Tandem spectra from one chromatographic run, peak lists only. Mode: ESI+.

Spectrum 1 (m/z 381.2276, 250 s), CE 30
```
92.1005 0.884
92.1059 1.000
96.8934 0.950
163.9152 0.717
305.1772 0.873
```

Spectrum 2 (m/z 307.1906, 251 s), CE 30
```
51.0469 0.297
70.9929 0.320
92.1028 1.000
120.9907 0.350
140.8627 0.336
295.8606 0.347
297.1622 0.403
```

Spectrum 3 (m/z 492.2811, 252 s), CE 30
```
59.0613 0.385
88.1129 1.000
92.1016 0.467
99.0447 0.543
179.1265 0.354
485.8627 0.385
```

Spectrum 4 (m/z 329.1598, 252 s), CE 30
```
88.1128 0.575
97.0655 0.766
98.9847 0.957
102.1281 1.000
282.9936 0.724
```

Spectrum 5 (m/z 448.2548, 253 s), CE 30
```
88.1127 0.599
92.1025 1.000
106.9819 0.257
209.1172 0.338
220.7815 0.267
225.7914 0.291
```

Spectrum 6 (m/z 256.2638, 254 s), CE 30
```
79.9172 0.091
92.1030 0.160
187.1831 0.120
207.8818 0.131
256.2632 1.000
```

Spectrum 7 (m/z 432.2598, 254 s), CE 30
```
57.9424 0.142
88.1127 1.000
92.1023 0.507
252.2453 0.166
```

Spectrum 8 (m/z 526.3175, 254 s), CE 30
```
88.1126 1.000
92.1016 0.397
107.9959 0.307
135.0804 0.522
202.7901 0.337
251.1638 0.456
282.9741 0.521
392.3325 0.380
413.0069 0.385
463.3338 0.448
```

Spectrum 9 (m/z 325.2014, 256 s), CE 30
```
117.8415 0.771
123.0807 0.977
282.9938 1.000
292.7906 0.965
```

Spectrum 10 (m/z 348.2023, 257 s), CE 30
```
92.1024 0.364
103.8716 0.374
169.0863 1.000
179.8457 0.463
283.7716 0.376
336.1063 0.429
```

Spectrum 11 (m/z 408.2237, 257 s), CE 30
```
50.9465 0.705
92.1041 1.000
110.0308 0.874
122.1452 0.702
```

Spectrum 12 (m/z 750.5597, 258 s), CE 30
```
81.0152 0.051
88.1129 1.000
198.0462 0.053
439.7111 0.062
480.6651 0.058
597.6778 0.070
734.3550 0.069
```

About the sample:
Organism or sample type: Homo sapiens
Mass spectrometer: Thermo Q Exactive Orbitrap
Extract: methanol
Method: positive ion mode, C18 reversed phase
Material: melanoma cells
Strain: A375
This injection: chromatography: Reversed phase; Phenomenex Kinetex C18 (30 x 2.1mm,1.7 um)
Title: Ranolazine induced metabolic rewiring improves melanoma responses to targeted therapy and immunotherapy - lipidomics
